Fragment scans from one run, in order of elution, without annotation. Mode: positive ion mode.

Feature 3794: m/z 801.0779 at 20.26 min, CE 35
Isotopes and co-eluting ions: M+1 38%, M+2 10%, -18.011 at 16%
<pre>
(275.067 240)
(302.978 145)
(319.043 116)
(320.956 188)
(337.053 999)
(338.270 157)
(339.073 350)
(463.093 63)
(465.153 102)
(783.003 126)
</pre>

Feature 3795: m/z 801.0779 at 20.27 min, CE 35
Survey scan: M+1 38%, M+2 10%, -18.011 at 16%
<pre>
(275.093 198)
(303.108 156)
(319.096 117)
(321.080 171)
(337.041 999)
(338.141 174)
(339.055 448)
(463.099 99)
(465.099 108)
(782.995 130)
</pre>

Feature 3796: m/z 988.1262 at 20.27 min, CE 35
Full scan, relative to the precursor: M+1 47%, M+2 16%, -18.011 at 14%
<pre>
(800.965 999)
(802.089 63)
</pre>

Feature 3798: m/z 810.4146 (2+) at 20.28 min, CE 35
<pre>
(666.076 152)
(679.790 288)
(680.454 230)
(722.553 123)
(736.651 999)
(788.504 90)
(802.056 310)
(1164.421 175)
(1165.509 107)
(1221.461 88)
</pre>

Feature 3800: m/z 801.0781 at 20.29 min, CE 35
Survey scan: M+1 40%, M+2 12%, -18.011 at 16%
<pre>
(275.015 262)
(303.153 150)
(319.106 107)
(321.037 134)
(337.009 999)
(337.995 127)
(339.056 389)
(463.030 68)
(465.158 72)
(782.946 126)
</pre>

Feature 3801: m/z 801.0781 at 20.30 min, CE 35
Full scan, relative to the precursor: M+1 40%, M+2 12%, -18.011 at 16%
<pre>
(247.043 93)
(275.130 211)
(302.984 146)
(319.125 93)
(321.108 137)
(337.046 999)
(338.051 147)
(339.009 445)
(463.021 88)
(782.969 109)
</pre>

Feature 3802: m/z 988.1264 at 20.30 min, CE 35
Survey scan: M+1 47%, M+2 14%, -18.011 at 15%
<pre>
(799.016 21)
(800.922 999)
(801.978 72)
</pre>

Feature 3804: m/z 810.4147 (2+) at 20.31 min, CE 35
<pre>
(666.075 170)
(679.871 416)
(680.512 203)
(722.765 200)
(736.551 999)
(787.826 113)
(801.810 371)
(1065.400 106)
(1164.411 219)
(1165.448 122)
</pre>

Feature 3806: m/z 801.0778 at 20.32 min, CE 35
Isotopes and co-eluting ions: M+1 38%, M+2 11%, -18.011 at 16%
<pre>
(275.100 220)
(277.107 75)
(303.078 133)
(319.048 118)
(321.036 115)
(337.026 999)
(338.081 134)
(339.069 337)
(465.143 62)
(782.925 133)
</pre>

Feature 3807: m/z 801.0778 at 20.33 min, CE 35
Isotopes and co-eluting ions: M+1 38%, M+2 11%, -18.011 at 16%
<pre>
(274.945 220)
(277.180 78)
(303.078 125)
(319.002 96)
(321.045 122)
(337.015 999)
(338.059 144)
(339.029 401)
(463.104 67)
(783.070 89)
</pre>

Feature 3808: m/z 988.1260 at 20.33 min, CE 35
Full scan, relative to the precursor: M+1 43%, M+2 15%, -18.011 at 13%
<pre>
(798.952 21)
(800.992 999)
(801.921 56)
</pre>

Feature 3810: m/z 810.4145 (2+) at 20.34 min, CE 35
<pre>
(679.767 308)
(680.471 301)
(723.079 92)
(736.543 999)
(787.823 90)
(788.540 105)
(802.029 357)
(1164.492 230)
(1165.476 128)
(1221.511 110)
</pre>

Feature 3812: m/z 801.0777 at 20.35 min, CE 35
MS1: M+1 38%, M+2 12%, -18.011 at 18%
<pre>
(275.049 239)
(303.018 124)
(318.952 94)
(321.034 133)
(337.030 999)
(338.127 128)
(339.078 321)
(463.144 63)
(465.040 68)
(783.026 99)
</pre>

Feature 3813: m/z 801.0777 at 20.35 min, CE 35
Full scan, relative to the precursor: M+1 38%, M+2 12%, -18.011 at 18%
<pre>
(275.023 208)
(277.192 63)
(303.108 137)
(318.999 93)
(320.999 156)
(336.999 999)
(338.094 171)
(339.091 341)
(465.146 81)
(782.898 128)
</pre>

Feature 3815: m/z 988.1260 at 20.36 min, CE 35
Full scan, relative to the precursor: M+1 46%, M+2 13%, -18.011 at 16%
<pre>
(799.023 22)
(800.928 999)
(801.988 41)
</pre>

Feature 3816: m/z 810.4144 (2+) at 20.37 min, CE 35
<pre>
(666.072 174)
(679.742 284)
(680.485 276)
(736.556 999)
(737.416 143)
(788.068 175)
(801.959 519)
(1164.483 260)
(1165.532 134)
(1221.443 104)
</pre>

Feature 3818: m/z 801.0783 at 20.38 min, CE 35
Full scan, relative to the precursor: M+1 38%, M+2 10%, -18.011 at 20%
<pre>
(275.020 217)
(303.028 139)
(319.046 107)
(321.028 117)
(337.057 999)
(338.149 133)
(339.110 314)
(463.059 87)
(465.118 74)
(782.958 104)
</pre>

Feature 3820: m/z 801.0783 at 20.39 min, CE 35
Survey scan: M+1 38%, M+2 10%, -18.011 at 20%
<pre>
(247.077 81)
(275.033 193)
(303.228 105)
(319.027 107)
(321.036 171)
(336.992 999)
(338.083 152)
(339.144 408)
(465.106 85)
(783.007 126)
</pre>

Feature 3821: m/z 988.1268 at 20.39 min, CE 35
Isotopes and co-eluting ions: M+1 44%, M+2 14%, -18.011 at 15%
<pre>
(798.937 25)
(800.970 999)
(802.052 64)
</pre>

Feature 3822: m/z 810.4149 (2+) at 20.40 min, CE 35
<pre>
(666.085 164)
(679.861 393)
(680.495 272)
(722.664 177)
(736.614 999)
(788.634 110)
(801.883 406)
(1164.562 217)
(1165.551 122)
(1221.525 109)
</pre>

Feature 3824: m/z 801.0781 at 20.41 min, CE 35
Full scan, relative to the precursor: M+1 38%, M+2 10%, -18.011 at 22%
<pre>
(275.034 244)
(302.976 102)
(319.020 105)
(321.044 116)
(337.047 999)
(338.054 120)
(339.037 283)
(463.074 67)
(465.246 74)
(783.004 98)
</pre>

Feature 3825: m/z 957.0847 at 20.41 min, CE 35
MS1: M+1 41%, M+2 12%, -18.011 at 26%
<pre>
(303.120 124)
(337.038 516)
(431.029 147)
(448.993 304)
(459.031 409)
(477.023 999)
(478.043 127)
(494.889 156)
(602.997 206)
(938.939 370)
</pre>

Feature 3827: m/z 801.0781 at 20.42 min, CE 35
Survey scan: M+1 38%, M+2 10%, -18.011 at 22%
<pre>
(275.052 222)
(277.134 77)
(303.002 121)
(319.052 90)
(321.066 103)
(337.049 999)
(337.983 160)
(339.033 327)
(463.074 66)
(782.982 99)
</pre>

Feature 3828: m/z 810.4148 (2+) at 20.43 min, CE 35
<pre>
(679.797 594)
(680.477 535)
(722.588 270)
(736.381 999)
(737.002 913)
(788.114 246)
(801.776 602)
(1065.377 190)
(1164.437 417)
(1165.489 181)
</pre>

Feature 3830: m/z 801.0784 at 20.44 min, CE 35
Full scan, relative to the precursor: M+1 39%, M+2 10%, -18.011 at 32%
<pre>
(274.957 203)
(303.079 99)
(319.046 116)
(321.003 110)
(337.028 999)
(338.090 113)
(339.026 237)
(463.089 65)
(465.043 62)
(782.980 79)
</pre>

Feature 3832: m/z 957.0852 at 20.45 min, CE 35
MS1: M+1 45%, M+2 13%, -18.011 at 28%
<pre>
(303.024 120)
(337.024 488)
(431.155 109)
(449.007 298)
(459.049 396)
(476.959 999)
(477.945 154)
(494.952 191)
(603.016 160)
(938.918 359)
</pre>

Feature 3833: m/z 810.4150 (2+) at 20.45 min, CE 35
<pre>
(666.066 216)
(679.766 432)
(680.380 336)
(681.039 187)
(736.383 999)
(737.019 802)
(788.113 243)
(801.784 188)
(1164.438 294)
(1165.543 187)
</pre>

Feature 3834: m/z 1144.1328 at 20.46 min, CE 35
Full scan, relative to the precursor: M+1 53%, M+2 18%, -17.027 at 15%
<pre>
(939.079 32)
(956.519 196)
(957.125 999)
</pre>

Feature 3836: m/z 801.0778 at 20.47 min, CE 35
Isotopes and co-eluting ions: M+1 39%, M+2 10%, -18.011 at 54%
<pre>
(275.030 200)
(277.121 62)
(302.939 112)
(319.017 144)
(320.845 144)
(337.035 999)
(338.208 156)
(339.061 221)
(463.057 67)
(782.973 96)
</pre>

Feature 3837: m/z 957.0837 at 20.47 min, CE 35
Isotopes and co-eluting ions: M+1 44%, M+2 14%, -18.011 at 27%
<pre>
(275.009 98)
(303.063 96)
(337.032 365)
(449.018 340)
(459.040 282)
(476.976 999)
(478.042 151)
(494.989 186)
(602.989 132)
(938.892 288)
</pre>

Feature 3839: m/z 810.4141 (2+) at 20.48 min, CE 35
<pre>
(666.062 134)
(679.832 282)
(680.535 239)
(722.666 124)
(736.633 999)
(737.592 173)
(788.058 145)
(801.927 124)
(1164.445 197)
(1165.495 110)
</pre>

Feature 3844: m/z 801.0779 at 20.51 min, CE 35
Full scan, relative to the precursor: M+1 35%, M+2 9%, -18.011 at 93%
<pre>
(273.104 54)
(275.041 191)
(303.081 100)
(318.964 132)
(321.049 109)
(337.011 999)
(338.077 137)
(339.027 233)
(463.039 71)
(783.032 80)
</pre>

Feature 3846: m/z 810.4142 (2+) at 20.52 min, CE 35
<pre>
(679.803 344)
(680.405 244)
(722.459 109)
(736.598 999)
(787.830 91)
(801.766 306)
(802.498 106)
(1065.407 100)
(1164.479 200)
(1165.591 121)
</pre>

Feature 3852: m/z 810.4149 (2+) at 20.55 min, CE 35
<pre>
(666.061 286)
(679.776 523)
(680.473 477)
(722.590 244)
(736.368 999)
(737.015 767)
(787.864 167)
(801.972 750)
(1164.457 350)
(1165.493 186)
</pre>

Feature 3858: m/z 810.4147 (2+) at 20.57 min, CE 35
<pre>
(666.103 162)
(679.878 399)
(680.482 249)
(722.648 129)
(736.588 999)
(788.019 136)
(801.725 358)
(1164.442 209)
(1165.442 140)
(1221.490 106)
</pre>

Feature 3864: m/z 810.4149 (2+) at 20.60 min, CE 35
<pre>
(680.057 531)
(722.661 144)
(736.582 999)
(737.457 90)
(788.537 113)
(801.812 302)
(802.536 107)
(1065.413 89)
(1164.443 219)
(1165.499 105)
</pre>

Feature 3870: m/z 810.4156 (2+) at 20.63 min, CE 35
<pre>
(666.073 151)
(680.153 520)
(723.020 85)
(736.689 999)
(787.899 89)
(802.052 362)
(1065.442 86)
(1164.439 211)
(1165.480 114)
(1221.439 84)
</pre>

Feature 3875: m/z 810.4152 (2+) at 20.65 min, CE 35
<pre>
(666.061 136)
(679.771 263)
(680.387 194)
(722.624 125)
(736.552 999)
(737.503 194)
(787.806 104)
(801.871 129)
(1164.429 168)
(1165.443 127)
</pre>

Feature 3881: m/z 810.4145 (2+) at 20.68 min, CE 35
<pre>
(666.146 221)
(679.853 512)
(680.641 466)
(736.401 999)
(737.066 833)
(787.863 171)
(788.675 164)
(801.909 271)
(1164.435 281)
(1165.519 186)
</pre>

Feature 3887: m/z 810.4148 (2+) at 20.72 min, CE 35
<pre>
(666.092 120)
(679.901 304)
(680.539 241)
(722.643 123)
(736.589 999)
(737.620 153)
(787.777 80)
(801.702 120)
(1164.423 186)
(1165.465 101)
</pre>

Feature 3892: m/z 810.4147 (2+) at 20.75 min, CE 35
<pre>
(666.097 114)
(679.819 237)
(680.503 278)
(736.621 999)
(737.649 170)
(788.094 143)
(801.821 264)
(1065.397 79)
(1164.436 192)
(1165.509 102)
</pre>

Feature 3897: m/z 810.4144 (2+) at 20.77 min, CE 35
<pre>
(666.103 190)
(680.065 739)
(681.079 151)
(736.313 824)
(737.038 999)
(788.067 192)
(801.715 181)
(1164.422 271)
(1165.498 178)
(1221.575 130)
</pre>

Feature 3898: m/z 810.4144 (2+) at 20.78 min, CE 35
<pre>
(666.073 223)
(679.857 456)
(680.666 469)
(722.630 193)
(736.390 921)
(737.166 999)
(788.078 238)
(802.121 431)
(1164.457 330)
(1165.534 149)
</pre>

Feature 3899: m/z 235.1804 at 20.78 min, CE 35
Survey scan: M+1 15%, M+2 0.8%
<pre>
(86.038 999)
(87.042 551)
(151.176 20)
(166.060 233)
</pre>

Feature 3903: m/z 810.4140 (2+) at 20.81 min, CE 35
<pre>
(666.503 86)
(680.042 469)
(722.697 140)
(736.625 999)
(737.596 204)
(788.093 159)
(801.782 254)
(1065.516 91)
(1164.466 160)
(1165.515 115)
</pre>

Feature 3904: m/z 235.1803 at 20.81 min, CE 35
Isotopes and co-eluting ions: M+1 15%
<pre>
(86.076 999)
(87.063 441)
(151.011 33)
(166.084 240)
</pre>

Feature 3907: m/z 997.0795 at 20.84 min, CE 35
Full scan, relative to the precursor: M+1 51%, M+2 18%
<pre>
(337.014 460)
(339.191 354)
(383.061 779)
(410.920 249)
(438.953 999)
(463.058 449)
(466.927 457)
(484.995 471)
(491.028 948)
(498.987 322)
</pre>

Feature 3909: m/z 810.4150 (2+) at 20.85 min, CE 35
<pre>
(666.147 225)
(680.140 788)
(681.094 135)
(722.691 206)
(736.333 617)
(737.033 999)
(788.231 182)
(802.016 818)
(1164.445 247)
(1165.517 231)
</pre>

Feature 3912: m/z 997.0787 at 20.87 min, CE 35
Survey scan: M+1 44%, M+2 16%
<pre>
(337.097 484)
(339.138 280)
(383.076 790)
(411.012 311)
(438.897 961)
(463.097 493)
(466.964 381)
(484.927 454)
(491.016 999)
(498.980 333)
</pre>

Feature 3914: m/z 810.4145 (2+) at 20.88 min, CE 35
<pre>
(666.124 181)
(680.091 722)
(680.976 209)
(722.710 188)
(736.384 612)
(737.018 999)
(801.794 405)
(802.457 430)
(1164.480 199)
(1165.490 236)
</pre>

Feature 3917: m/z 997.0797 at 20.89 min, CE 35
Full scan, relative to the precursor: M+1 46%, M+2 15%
<pre>
(337.038 503)
(339.094 307)
(383.028 727)
(410.947 269)
(438.940 942)
(463.119 423)
(466.987 378)
(484.944 460)
(490.982 999)
(498.986 267)
</pre>

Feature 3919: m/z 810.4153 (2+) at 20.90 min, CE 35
<pre>
(666.031 119)
(679.777 249)
(680.554 288)
(723.133 80)
(736.599 999)
(737.561 172)
(788.100 137)
(801.983 123)
(1164.458 160)
(1165.503 117)
</pre>

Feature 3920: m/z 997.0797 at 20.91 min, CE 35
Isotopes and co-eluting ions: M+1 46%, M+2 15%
<pre>
(337.013 363)
(383.019 681)
(384.048 419)
(438.968 999)
(440.020 514)
(463.057 319)
(484.972 340)
(491.014 870)
(492.092 608)
(979.837 355)
</pre>

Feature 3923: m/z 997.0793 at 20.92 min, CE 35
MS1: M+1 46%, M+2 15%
<pre>
(303.156 240)
(337.035 371)
(339.071 285)
(383.043 634)
(438.971 871)
(463.104 354)
(466.988 385)
(485.027 363)
(490.997 999)
(498.954 211)
</pre>

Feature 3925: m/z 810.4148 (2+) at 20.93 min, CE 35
<pre>
(666.049 132)
(680.091 516)
(681.081 107)
(722.598 124)
(736.582 999)
(737.608 189)
(788.511 97)
(801.807 117)
(1164.471 195)
(1165.486 122)
</pre>

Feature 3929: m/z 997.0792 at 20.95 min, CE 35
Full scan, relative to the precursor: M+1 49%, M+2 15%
<pre>
(337.054 398)
(339.046 265)
(382.971 713)
(410.957 254)
(438.957 925)
(463.055 359)
(466.921 351)
(484.911 429)
(491.006 999)
(498.960 256)
</pre>

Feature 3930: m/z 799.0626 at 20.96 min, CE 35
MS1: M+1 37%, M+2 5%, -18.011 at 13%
<pre>
(234.991 49)
(245.046 45)
(273.020 52)
(275.062 35)
(318.994 106)
(337.016 999)
(338.059 103)
(445.025 42)
(463.064 70)
(780.935 70)
</pre>

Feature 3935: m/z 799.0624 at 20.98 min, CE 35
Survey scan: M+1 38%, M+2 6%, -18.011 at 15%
<pre>
(245.088 48)
(247.021 37)
(273.048 46)
(275.087 43)
(318.986 122)
(337.015 999)
(338.059 113)
(445.103 38)
(463.049 72)
(780.954 92)
</pre>

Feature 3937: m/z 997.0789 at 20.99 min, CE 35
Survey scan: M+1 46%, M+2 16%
<pre>
(337.075 348)
(383.036 703)
(411.022 262)
(438.928 891)
(463.081 422)
(466.853 323)
(484.954 361)
(491.043 999)
(498.936 262)
(978.862 243)
</pre>

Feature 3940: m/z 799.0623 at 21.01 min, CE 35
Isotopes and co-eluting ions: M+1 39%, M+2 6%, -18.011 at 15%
<pre>
(235.041 36)
(245.129 38)
(273.050 48)
(275.086 32)
(319.069 107)
(337.006 999)
(338.064 105)
(444.993 37)
(463.052 76)
(780.876 88)
</pre>

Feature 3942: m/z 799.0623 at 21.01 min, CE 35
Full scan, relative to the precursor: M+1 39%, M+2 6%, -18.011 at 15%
<pre>
(235.110 33)
(245.077 38)
(247.142 28)
(273.025 51)
(319.060 106)
(337.027 999)
(338.057 136)
(445.057 42)
(463.019 83)
(780.906 82)
</pre>

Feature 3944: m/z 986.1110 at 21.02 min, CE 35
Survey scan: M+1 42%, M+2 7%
<pre>
(336.975 79)
(780.912 52)
(798.931 999)
</pre>

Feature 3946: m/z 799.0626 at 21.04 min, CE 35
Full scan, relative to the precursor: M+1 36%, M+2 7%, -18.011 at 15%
<pre>
(235.028 35)
(245.040 35)
(273.011 59)
(275.191 41)
(319.021 113)
(337.067 999)
(338.057 120)
(444.970 42)
(463.022 71)
(781.010 74)
</pre>

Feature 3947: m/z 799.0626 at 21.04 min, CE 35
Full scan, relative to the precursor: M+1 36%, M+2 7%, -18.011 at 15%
<pre>
(235.021 38)
(245.050 39)
(272.986 45)
(275.162 39)
(319.001 100)
(337.006 999)
(338.059 123)
(445.040 55)
(463.070 79)
(780.924 93)
</pre>

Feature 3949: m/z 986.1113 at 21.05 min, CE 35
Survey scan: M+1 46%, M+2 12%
<pre>
(337.010 29)
(780.955 49)
(798.944 999)
(799.884 29)
</pre>

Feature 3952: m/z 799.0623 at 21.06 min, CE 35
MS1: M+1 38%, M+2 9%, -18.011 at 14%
<pre>
(245.114 40)
(273.038 57)
(275.049 37)
(319.069 96)
(337.040 999)
(337.996 113)
(445.079 42)
(463.075 60)
(780.899 78)
(782.008 30)
</pre>

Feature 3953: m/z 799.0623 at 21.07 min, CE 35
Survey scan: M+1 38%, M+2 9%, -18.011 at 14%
<pre>
(235.126 43)
(245.038 44)
(273.033 46)
(275.047 37)
(319.034 109)
(337.019 999)
(337.987 138)
(445.049 34)
(463.030 79)
(780.975 91)
</pre>

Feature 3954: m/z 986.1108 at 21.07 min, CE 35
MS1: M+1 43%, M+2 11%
<pre>
(337.083 29)
(780.949 50)
(798.931 999)
(800.025 25)
</pre>

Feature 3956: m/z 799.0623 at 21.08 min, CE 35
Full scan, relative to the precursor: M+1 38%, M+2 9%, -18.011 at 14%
<pre>
(275.076 110)
(319.075 196)
(320.294 98)
(321.122 163)
(337.011 999)
(338.051 589)
(339.045 585)
(463.000 112)
(764.954 183)
(782.948 340)
</pre>

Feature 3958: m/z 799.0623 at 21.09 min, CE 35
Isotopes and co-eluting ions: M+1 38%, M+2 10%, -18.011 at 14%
<pre>
(235.100 41)
(272.982 66)
(275.060 35)
(319.097 92)
(337.030 999)
(337.999 120)
(445.027 46)
(463.030 79)
(780.942 94)
(781.965 34)
</pre>

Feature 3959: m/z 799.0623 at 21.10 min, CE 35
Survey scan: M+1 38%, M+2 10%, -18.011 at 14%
<pre>
(235.129 39)
(245.101 28)
(273.073 51)
(275.052 35)
(319.045 95)
(337.052 999)
(338.026 120)
(444.972 40)
(463.067 67)
(780.948 87)
</pre>

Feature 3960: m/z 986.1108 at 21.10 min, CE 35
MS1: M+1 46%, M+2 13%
<pre>
(337.053 30)
(780.946 52)
(798.949 999)
</pre>

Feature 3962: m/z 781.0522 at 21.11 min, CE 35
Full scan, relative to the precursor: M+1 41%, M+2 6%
<pre>
(235.122 71)
(245.024 76)
(247.105 41)
(273.064 91)
(275.169 36)
(291.072 30)
(301.123 38)
(319.062 257)
(337.049 999)
(445.036 197)
</pre>

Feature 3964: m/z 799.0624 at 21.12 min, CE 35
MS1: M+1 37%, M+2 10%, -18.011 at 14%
<pre>
(235.003 37)
(245.059 41)
(273.056 51)
(301.036 32)
(318.994 114)
(337.027 999)
(338.085 100)
(445.012 35)
(462.990 75)
(780.947 81)
</pre>

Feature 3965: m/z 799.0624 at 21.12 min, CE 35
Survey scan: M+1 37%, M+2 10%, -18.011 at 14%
<pre>
(235.015 36)
(273.024 47)
(275.084 43)
(318.984 99)
(337.041 999)
(338.100 141)
(445.035 33)
(463.090 73)
(780.926 77)
(781.950 35)
</pre>

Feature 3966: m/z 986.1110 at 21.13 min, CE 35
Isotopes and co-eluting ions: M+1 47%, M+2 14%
<pre>
(337.135 35)
(780.971 51)
(798.955 999)
</pre>

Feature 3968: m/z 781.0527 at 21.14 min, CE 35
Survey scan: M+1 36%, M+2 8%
<pre>
(235.084 63)
(245.008 75)
(273.071 89)
(275.041 43)
(291.132 34)
(301.086 53)
(319.021 299)
(337.103 999)
(445.118 191)
(762.997 46)
</pre>

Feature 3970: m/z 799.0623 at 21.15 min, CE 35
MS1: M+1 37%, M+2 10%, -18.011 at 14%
<pre>
(235.075 30)
(245.064 38)
(273.125 51)
(275.150 32)
(318.966 99)
(337.006 999)
(338.043 100)
(445.067 39)
(463.039 63)
(780.996 82)
</pre>

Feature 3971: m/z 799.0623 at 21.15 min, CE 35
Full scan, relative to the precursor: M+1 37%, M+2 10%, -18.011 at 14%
<pre>
(235.008 34)
(245.065 35)
(273.132 44)
(275.144 34)
(319.031 97)
(337.040 999)
(338.064 125)
(445.037 35)
(463.025 64)
(780.955 101)
</pre>

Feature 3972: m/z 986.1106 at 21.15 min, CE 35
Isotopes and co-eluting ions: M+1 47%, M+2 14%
<pre>
(337.086 29)
(780.926 47)
(798.921 999)
(800.028 27)
</pre>

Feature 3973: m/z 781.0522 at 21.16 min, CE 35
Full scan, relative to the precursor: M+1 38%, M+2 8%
<pre>
(235.038 54)
(245.028 60)
(247.080 36)
(272.983 74)
(275.075 39)
(301.110 49)
(319.014 264)
(337.063 999)
(338.132 95)
(445.049 138)
</pre>

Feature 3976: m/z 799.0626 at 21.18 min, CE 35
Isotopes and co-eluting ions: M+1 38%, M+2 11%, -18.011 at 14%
<pre>
(235.103 42)
(245.097 41)
(247.115 30)
(273.084 49)
(275.047 37)
(319.012 105)
(337.032 999)
(338.046 107)
(463.086 67)
(780.995 84)
</pre>

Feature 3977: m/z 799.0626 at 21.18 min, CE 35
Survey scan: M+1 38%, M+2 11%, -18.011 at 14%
<pre>
(235.027 36)
(245.068 41)
(273.039 49)
(275.126 45)
(319.034 92)
(337.031 999)
(338.072 142)
(444.989 42)
(463.046 68)
(780.888 89)
</pre>

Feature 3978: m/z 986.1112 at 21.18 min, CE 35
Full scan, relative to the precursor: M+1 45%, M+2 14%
<pre>
(337.081 26)
(781.143 49)
(798.961 999)
</pre>

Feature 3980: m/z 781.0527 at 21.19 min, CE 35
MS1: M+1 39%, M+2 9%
<pre>
(235.036 68)
(244.994 77)
(247.138 45)
(273.062 95)
(275.130 39)
(291.114 46)
(301.035 47)
(318.948 292)
(336.982 999)
(445.046 176)
</pre>

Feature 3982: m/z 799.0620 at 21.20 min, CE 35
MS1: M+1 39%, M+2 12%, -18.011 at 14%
<pre>
(234.979 29)
(245.075 38)
(273.086 57)
(275.103 51)
(318.938 107)
(337.057 999)
(338.066 106)
(445.054 35)
(463.151 58)
(780.952 88)
</pre>

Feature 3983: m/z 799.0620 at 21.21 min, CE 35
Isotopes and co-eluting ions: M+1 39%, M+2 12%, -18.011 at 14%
<pre>
(235.119 40)
(245.032 45)
(272.982 67)
(275.062 42)
(319.021 110)
(337.055 999)
(338.046 155)
(445.010 42)
(463.027 69)
(780.919 99)
</pre>

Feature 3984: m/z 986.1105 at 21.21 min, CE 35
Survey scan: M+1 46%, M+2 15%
<pre>
(337.042 30)
(780.995 53)
(798.926 999)
</pre>

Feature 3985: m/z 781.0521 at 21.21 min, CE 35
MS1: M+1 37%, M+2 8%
<pre>
(235.023 58)
(245.028 51)
(273.059 73)
(275.119 33)
(301.146 36)
(319.027 250)
(320.130 33)
(337.014 999)
(338.080 113)
(444.987 129)
</pre>

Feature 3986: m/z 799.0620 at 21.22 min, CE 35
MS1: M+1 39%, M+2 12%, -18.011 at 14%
<pre>
(273.036 66)
(275.091 107)
(319.024 176)
(321.079 108)
(337.074 999)
(338.038 564)
(339.044 605)
(465.097 94)
(765.003 67)
(783.005 333)
</pre>

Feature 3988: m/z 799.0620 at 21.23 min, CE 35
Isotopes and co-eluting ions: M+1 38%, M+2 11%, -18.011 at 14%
<pre>
(245.077 44)
(272.994 45)
(275.079 50)
(300.941 41)
(318.960 109)
(337.044 999)
(338.074 142)
(445.063 40)
(463.038 63)
(780.923 101)
</pre>

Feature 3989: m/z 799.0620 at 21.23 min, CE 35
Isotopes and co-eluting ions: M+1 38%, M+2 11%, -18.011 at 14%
<pre>
(235.095 38)
(245.140 41)
(273.030 55)
(275.080 51)
(319.061 82)
(337.055 999)
(338.037 149)
(444.979 31)
(463.110 65)
(780.943 105)
</pre>

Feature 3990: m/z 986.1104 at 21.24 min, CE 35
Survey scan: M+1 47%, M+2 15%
<pre>
(337.015 31)
(780.981 42)
(798.922 999)
</pre>

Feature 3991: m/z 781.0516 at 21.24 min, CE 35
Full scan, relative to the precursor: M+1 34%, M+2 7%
<pre>
(235.100 61)
(245.077 76)
(247.043 41)
(273.064 91)
(291.042 31)
(301.050 47)
(319.008 234)
(336.960 999)
(338.092 125)
(445.033 132)
</pre>

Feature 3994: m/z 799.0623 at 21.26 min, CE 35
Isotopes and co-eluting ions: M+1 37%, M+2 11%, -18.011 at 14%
<pre>
(235.051 37)
(245.142 34)
(273.004 52)
(275.142 39)
(319.008 114)
(337.057 999)
(338.100 121)
(445.066 38)
(463.110 69)
(781.010 98)
</pre>

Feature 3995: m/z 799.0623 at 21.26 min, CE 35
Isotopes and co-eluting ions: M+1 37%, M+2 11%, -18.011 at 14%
<pre>
(245.159 44)
(272.981 53)
(275.129 44)
(301.063 29)
(319.077 109)
(337.034 999)
(338.102 126)
(445.042 41)
(463.124 54)
(780.925 88)
</pre>

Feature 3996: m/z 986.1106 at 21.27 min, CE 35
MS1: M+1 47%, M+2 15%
<pre>
(337.156 25)
(780.893 55)
(798.888 999)
</pre>

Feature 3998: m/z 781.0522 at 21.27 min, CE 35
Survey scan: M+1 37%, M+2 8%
<pre>
(235.067 62)
(245.006 72)
(247.179 35)
(272.968 92)
(275.091 39)
(291.131 41)
(301.014 55)
(319.013 338)
(337.043 999)
(445.030 177)
</pre>

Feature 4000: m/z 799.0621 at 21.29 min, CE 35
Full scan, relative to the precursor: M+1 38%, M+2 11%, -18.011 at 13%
<pre>
(235.031 30)
(245.060 41)
(273.011 52)
(275.090 41)
(319.017 106)
(337.043 999)
(338.030 104)
(444.995 40)
(463.047 57)
(780.960 92)
</pre>

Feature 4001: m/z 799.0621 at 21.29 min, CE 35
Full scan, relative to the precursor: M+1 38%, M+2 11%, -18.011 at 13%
<pre>
(235.093 30)
(245.022 39)
(272.995 49)
(275.113 51)
(319.011 93)
(337.029 999)
(338.085 134)
(445.042 43)
(463.117 65)
(780.910 92)
</pre>

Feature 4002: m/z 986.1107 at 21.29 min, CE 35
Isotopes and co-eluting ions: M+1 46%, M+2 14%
<pre>
(337.149 25)
(781.135 51)
(798.985 999)
(800.034 23)
</pre>

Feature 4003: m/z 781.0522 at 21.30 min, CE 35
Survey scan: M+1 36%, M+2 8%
<pre>
(235.087 71)
(245.055 68)
(272.984 75)
(275.043 44)
(300.989 46)
(318.984 238)
(336.996 999)
(338.103 107)
(445.024 141)
(762.887 35)
</pre>

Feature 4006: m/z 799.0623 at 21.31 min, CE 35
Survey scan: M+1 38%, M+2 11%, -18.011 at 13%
<pre>
(235.115 37)
(245.062 39)
(273.042 50)
(275.062 41)
(319.128 107)
(337.071 999)
(338.027 111)
(445.049 37)
(463.145 66)
(780.940 91)
</pre>

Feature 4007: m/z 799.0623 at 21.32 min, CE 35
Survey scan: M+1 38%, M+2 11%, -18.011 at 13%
<pre>
(245.053 37)
(273.070 54)
(275.045 42)
(319.007 110)
(337.023 999)
(338.072 151)
(445.042 42)
(463.013 72)
(780.887 92)
(781.957 33)
</pre>

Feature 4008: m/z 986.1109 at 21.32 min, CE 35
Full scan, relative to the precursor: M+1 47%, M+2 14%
<pre>
(337.046 26)
(781.003 47)
(798.957 999)
</pre>

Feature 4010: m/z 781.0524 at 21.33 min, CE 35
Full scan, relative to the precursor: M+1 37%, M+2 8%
<pre>
(235.106 62)
(244.995 78)
(273.043 87)
(275.067 55)
(291.085 39)
(301.065 48)
(319.026 272)
(337.036 999)
(444.978 139)
(762.885 42)
</pre>

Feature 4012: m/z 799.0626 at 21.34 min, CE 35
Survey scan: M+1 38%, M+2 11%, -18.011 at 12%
<pre>
(245.162 40)
(273.097 51)
(275.094 43)
(301.022 38)
(318.989 109)
(336.998 999)
(338.109 104)
(463.126 78)
(780.931 103)
(781.987 36)
</pre>

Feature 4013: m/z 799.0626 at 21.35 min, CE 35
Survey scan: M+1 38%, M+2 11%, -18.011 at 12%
<pre>
(235.057 39)
(245.068 37)
(273.020 47)
(275.043 42)
(319.031 114)
(337.011 999)
(338.071 135)
(444.977 38)
(463.079 59)
(780.886 95)
</pre>

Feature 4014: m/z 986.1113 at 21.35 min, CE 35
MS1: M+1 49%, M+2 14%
<pre>
(337.025 25)
(780.954 50)
(798.953 999)
</pre>

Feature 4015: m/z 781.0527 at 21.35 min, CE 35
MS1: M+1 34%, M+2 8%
<pre>
(235.052 54)
(245.043 59)
(247.034 27)
(273.099 85)
(275.055 42)
(301.104 39)
(318.950 237)
(337.022 999)
(338.027 95)
(445.059 114)
</pre>

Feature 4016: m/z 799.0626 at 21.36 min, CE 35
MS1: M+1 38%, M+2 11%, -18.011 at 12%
<pre>
(275.108 90)
(319.010 136)
(320.040 92)
(321.152 81)
(337.033 999)
(338.004 689)
(339.107 691)
(465.086 79)
(764.894 75)
(783.067 290)
</pre>

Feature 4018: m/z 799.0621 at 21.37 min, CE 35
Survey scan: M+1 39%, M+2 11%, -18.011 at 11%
<pre>
(245.123 42)
(272.979 64)
(275.135 46)
(319.043 88)
(337.037 999)
(338.136 113)
(445.049 47)
(463.056 60)
(780.945 102)
(782.038 33)
</pre>

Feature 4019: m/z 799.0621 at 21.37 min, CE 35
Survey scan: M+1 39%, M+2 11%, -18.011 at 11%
<pre>
(235.042 29)
(245.053 38)
(273.078 60)
(275.031 46)
(318.998 96)
(337.026 999)
(338.063 141)
(462.984 51)
(780.920 82)
(782.026 34)
</pre>

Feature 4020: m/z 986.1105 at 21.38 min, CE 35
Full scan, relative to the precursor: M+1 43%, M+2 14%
<pre>
(337.037 24)
(780.959 46)
(798.935 999)
</pre>

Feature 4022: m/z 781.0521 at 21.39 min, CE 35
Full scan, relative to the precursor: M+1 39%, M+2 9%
<pre>
(235.076 60)
(244.998 68)
(247.133 31)
(273.007 113)
(275.147 47)
(301.071 40)
(319.096 264)
(337.023 999)
(444.998 166)
(763.036 36)
</pre>

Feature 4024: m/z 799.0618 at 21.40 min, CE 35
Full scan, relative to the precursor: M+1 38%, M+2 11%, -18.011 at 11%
<pre>
(235.130 33)
(245.020 35)
(273.111 57)
(275.024 49)
(319.056 116)
(337.040 999)
(338.087 108)
(445.084 36)
(463.004 59)
(780.953 94)
</pre>

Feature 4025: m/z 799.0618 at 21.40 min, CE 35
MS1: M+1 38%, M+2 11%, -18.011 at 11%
<pre>
(245.063 42)
(273.066 51)
(275.104 47)
(301.033 32)
(319.084 101)
(337.012 999)
(338.033 127)
(444.991 31)
(463.064 61)
(780.942 86)
</pre>

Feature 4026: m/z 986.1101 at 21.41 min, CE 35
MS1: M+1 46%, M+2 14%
<pre>
(337.053 26)
(780.942 47)
(798.946 999)
(799.970 21)
</pre>

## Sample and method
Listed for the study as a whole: Jatropha curcas, blank sample
Mass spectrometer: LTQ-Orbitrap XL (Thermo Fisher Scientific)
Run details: dev stage: stage 3; organism: Jatropha curcas; tissue: fruit; isolate: KDRI2022_SE15_JC0003
Data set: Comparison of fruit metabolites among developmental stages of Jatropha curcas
